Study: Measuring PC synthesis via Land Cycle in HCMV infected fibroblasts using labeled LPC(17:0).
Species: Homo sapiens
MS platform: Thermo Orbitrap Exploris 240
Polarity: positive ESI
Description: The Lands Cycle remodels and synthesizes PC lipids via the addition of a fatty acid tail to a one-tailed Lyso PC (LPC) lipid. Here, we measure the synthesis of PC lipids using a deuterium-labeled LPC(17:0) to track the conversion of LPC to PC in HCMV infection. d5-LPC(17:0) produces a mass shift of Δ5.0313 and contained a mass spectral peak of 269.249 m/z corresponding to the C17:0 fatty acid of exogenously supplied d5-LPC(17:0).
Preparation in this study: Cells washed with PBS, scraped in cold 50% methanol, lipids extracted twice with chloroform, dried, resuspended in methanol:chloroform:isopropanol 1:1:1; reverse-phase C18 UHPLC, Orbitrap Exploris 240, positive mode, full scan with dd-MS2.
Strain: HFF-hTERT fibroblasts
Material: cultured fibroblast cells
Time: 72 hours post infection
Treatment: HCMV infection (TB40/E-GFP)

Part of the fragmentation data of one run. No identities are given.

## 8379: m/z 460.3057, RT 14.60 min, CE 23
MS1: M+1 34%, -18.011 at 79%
Major, >25% | 64.082; 132.824; 219.057

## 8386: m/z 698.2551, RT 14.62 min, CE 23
Major, >25% | 102.128; 239.095; 295.103; 369.122; 509.456; 537.489
Moderate, 5-25% | 118.081; 127.842; 146.049; 151.002; 169.015; 221.084; 225.044; 248.293; 283.300; 425.362; 481.427; 652.342

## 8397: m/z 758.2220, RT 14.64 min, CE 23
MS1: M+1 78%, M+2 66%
Major, >25% | 281.051; 299.062; 355.071; 359.028; 415.036; 429.088; 503.108
Moderate, 5-25% | 149.045; 167.055; 184.074; 202.066; 221.085; 225.043; 239.095; 295.103; 341.018
Minor, <5% | 140.909; 300.063; 444.076; 600.848

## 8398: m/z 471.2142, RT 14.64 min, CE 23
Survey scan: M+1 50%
Major, >25% | 471.214
Moderate, 5-25% | 237.133
Minor, <5% | 69.079; 239.760; 248.895; 436.269

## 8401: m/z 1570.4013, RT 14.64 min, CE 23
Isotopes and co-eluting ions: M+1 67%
Major, >25% | 173.460; 217.332; 307.953; 341.649; 409.022; 518.522; 642.013; 759.361; 1417.054

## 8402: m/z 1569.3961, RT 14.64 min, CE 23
Major, >25% | 195.763; 311.647; 465.729; 835.814; 953.359

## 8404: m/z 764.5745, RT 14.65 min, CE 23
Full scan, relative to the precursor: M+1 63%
Major, >25% | 102.128
Moderate, 5-25% | 180.169; 188.771; 607.391; 663.456

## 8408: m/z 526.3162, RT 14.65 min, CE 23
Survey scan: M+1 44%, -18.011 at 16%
Major, >25% | 133.085; 327.202; 441.223
Moderate, 5-25% | 56.040; 126.980; 169.917; 292.893

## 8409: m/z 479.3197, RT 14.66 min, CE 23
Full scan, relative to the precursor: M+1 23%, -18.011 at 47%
Major, >25% | 88.046; 125.888; 129.069; 372.297

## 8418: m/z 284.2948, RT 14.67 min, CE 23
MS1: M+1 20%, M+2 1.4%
Major, >25% | 284.295

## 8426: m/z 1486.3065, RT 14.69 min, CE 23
Major, >25% | 397.331; 425.363; 453.394; 481.426; 509.456; 529.498; 771.684; 1186.021; 1242.084; 1270.116; 1298.144; 1326.169
Moderate, 5-25% | 196.878; 274.222; 343.276; 369.298; 436.991; 475.163; 528.486; 799.719; 999.892; 1027.921; 1055.956; 1333.514

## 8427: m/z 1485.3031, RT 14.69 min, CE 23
Major, >25% | 202.066; 202.089; 397.331; 425.362; 453.394; 481.425; 509.456; 527.483; 1053.940; 1268.097; 1296.132; 1324.162
Moderate, 5-25% | 224.000; 268.854; 369.301; 375.328; 454.402; 797.699; 825.071; 936.974; 997.878; 1240.080; 1265.820

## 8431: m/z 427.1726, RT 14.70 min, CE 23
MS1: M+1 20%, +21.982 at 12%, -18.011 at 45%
Major, >25% | 427.172
Minor, <5% | 63.933; 81.033; 82.924; 109.882

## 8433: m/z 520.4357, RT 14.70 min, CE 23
Major, >25% | 55.896; 142.000; 312.983; 475.500

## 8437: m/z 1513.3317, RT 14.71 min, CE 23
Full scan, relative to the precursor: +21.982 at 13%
Major, >25% | 174.045; 244.441; 251.497; 262.920; 264.170; 322.942; 425.365; 453.394; 509.456; 527.481; 1053.943; 1296.145; 1324.161; 1352.190

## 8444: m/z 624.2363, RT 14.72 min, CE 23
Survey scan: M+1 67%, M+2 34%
Major, >25% | 135.992; 239.095; 295.104; 331.405; 381.398; 381.429; 392.429; 493.230; 617.474

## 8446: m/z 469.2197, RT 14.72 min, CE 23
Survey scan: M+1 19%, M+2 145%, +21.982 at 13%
Major, >25% | 469.220
Minor, <5% | 87.045; 97.943; 199.041; 242.077; 354.833

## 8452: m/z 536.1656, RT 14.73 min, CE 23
Major, >25% | 281.051; 299.061; 415.036; 503.109
Moderate, 5-25% | 65.003; 145.937; 196.012; 310.271

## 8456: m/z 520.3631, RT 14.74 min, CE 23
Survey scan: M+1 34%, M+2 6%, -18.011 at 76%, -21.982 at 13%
Major, >25% | 58.022; 82.069; 87.110; 155.935; 202.066; 220.154; 231.948; 269.069; 280.029; 296.801; 347.953

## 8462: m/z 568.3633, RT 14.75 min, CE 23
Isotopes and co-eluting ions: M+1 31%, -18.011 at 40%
Major, >25% | 74.983; 178.143; 309.169; 483.271

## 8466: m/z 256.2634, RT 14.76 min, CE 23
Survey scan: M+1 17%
Major, >25% | 256.263
Minor, <5% | 256.186

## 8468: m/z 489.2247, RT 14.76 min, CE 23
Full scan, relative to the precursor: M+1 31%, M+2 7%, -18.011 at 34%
Major, >25% | 489.225
Minor, <5% | 94.048; 109.045; 112.888; 114.907; 196.973; 377.188; 384.327; 386.769; 400.986; 433.250; 460.062

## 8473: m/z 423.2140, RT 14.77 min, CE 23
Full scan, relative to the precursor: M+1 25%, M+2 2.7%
Major, >25% | 423.214
Minor, <5% | 56.906; 64.055; 70.927; 74.040; 89.060; 130.860; 133.085; 252.799; 286.335; 289.834; 307.204; 311.706; 419.069

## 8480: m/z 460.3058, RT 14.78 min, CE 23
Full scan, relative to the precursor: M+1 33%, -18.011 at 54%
Major, >25% | 50.032; 71.904; 78.900; 85.927; 105.044; 251.879; 282.782

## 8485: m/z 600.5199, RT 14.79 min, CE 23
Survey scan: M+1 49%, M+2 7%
Major, >25% | 84.062; 90.935; 120.144; 162.928; 171.002; 190.785; 254.935; 407.144; 481.469; 508.151

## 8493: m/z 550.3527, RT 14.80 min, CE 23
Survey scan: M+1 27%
Major, >25% | 92.953; 115.986; 194.084; 201.159; 383.362; 406.172

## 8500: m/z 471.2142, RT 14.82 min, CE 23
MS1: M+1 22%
Major, >25% | 471.214
Minor, <5% | 96.065; 111.139; 135.079; 167.215; 233.102; 369.076; 465.695

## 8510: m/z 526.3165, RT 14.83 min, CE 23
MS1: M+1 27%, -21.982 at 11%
Major, >25% | 133.086; 327.201; 441.224
Moderate, 5-25% | 58.938; 169.121

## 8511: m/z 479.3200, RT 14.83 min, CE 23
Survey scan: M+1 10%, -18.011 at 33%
Major, >25% | 60.074; 91.998; 420.455; 450.114

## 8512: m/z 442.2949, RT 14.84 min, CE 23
Major, >25% | 442.299
Moderate, 5-25% | 69.995; 70.919; 70.970; 91.029; 95.948; 314.078

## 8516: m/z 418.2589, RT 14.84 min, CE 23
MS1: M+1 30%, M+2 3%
Major, >25% | 53.017; 99.992; 100.016

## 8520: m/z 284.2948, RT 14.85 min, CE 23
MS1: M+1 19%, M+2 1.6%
Major, >25% | 284.294

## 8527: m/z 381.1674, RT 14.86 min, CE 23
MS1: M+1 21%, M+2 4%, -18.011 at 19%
Major, >25% | 381.167
Minor, <5% | 135.060

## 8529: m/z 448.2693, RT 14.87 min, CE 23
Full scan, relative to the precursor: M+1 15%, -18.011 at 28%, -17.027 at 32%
Major, >25% | 53.962; 59.968; 137.994; 158.051; 430.149

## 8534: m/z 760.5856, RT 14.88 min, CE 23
Major, >25% | 184.073; 299.062; 300.062; 301.061; 355.070; 357.069; 359.029; 417.035; 429.089; 431.086; 503.108; 505.105
Moderate, 5-25% | 207.955; 222.086; 239.095; 281.053; 339.171; 361.029; 415.037; 416.038; 424.337; 430.088; 463.375; 504.111; 506.108

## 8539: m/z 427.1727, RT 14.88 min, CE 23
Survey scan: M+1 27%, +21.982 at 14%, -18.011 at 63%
Major, >25% | 427.173
Minor, <5% | 79.053; 147.190

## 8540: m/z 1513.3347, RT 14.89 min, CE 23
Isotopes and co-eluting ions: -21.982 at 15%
Major, >25% | 202.066; 369.298; 397.331; 425.362; 453.396; 509.456; 527.484; 537.487; 1213.040; 1297.143; 1324.165; 1325.159; 1353.197
Moderate, 5-25% | 454.397; 456.264; 481.424; 510.461; 564.463; 1026.911; 1049.300; 1241.051

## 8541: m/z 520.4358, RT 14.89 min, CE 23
Major, >25% | 57.245; 58.343; 71.462; 77.167; 90.199; 105.316; 111.422; 222.528

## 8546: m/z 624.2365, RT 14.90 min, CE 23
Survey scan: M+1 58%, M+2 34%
Major, >25% | 72.987; 117.974; 221.084; 225.042; 239.094; 244.989; 295.103; 418.170; 419.469; 462.260

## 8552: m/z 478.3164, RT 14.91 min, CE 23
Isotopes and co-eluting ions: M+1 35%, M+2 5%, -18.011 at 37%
Major, >25% | 51.680; 74.744; 89.334; 109.835; 116.705; 234.461; 370.269

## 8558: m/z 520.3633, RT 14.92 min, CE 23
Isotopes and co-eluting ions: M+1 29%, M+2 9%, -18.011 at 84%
Major, >25% | 119.095; 209.241; 414.123; 427.249

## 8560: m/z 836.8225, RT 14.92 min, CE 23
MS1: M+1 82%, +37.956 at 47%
Major, >25% | 369.352
Moderate, 5-25% | 140.060; 145.118; 201.017; 248.128; 321.686; 342.038; 357.069; 500.600

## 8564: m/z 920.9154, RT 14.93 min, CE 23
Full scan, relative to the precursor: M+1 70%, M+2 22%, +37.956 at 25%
Major, >25% | 102.128
Moderate, 5-25% | 110.078; 144.090; 167.208; 195.792; 311.888; 508.503; 888.841

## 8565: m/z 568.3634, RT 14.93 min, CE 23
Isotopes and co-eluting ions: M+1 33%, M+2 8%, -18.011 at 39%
Major, >25% | 82.050; 125.920; 162.080; 166.923; 179.141; 483.271; 536.652

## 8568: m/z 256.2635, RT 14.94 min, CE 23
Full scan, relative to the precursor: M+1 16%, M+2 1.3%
Major, >25% | 256.263
Minor, <5% | 256.046

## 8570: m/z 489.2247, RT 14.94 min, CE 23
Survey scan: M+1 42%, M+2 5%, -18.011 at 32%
Major, >25% | 489.225
Minor, <5% | 64.987; 72.913; 184.203; 186.933; 216.836; 310.900; 377.188; 418.996; 427.062; 433.249

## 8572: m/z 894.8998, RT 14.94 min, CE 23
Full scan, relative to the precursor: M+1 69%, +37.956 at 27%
Major, >25% | 102.128; 597.488; 599.505
Moderate, 5-25% | 126.912; 556.679; 751.212; 860.021

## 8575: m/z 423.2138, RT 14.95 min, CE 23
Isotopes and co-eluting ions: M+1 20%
Major, >25% | 423.214
Minor, <5% | 63.026; 89.059; 133.086; 189.787; 233.995; 271.807; 305.160; 406.201

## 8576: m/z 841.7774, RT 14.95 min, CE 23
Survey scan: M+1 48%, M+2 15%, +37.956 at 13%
Major, >25% | 841.777
Moderate, 5-25% | 473.433
Minor, <5% | 102.001; 110.077; 129.084; 134.040; 260.968; 342.408; 369.353

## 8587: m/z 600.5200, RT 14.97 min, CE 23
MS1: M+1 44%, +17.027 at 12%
Major, >25% | 78.104; 114.137; 160.103; 171.214; 201.137; 223.921; 256.806; 316.800; 517.733; 537.768

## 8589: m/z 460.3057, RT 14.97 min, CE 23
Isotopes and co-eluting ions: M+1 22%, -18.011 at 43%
Major, >25% | 59.063; 126.998; 248.927; 394.703
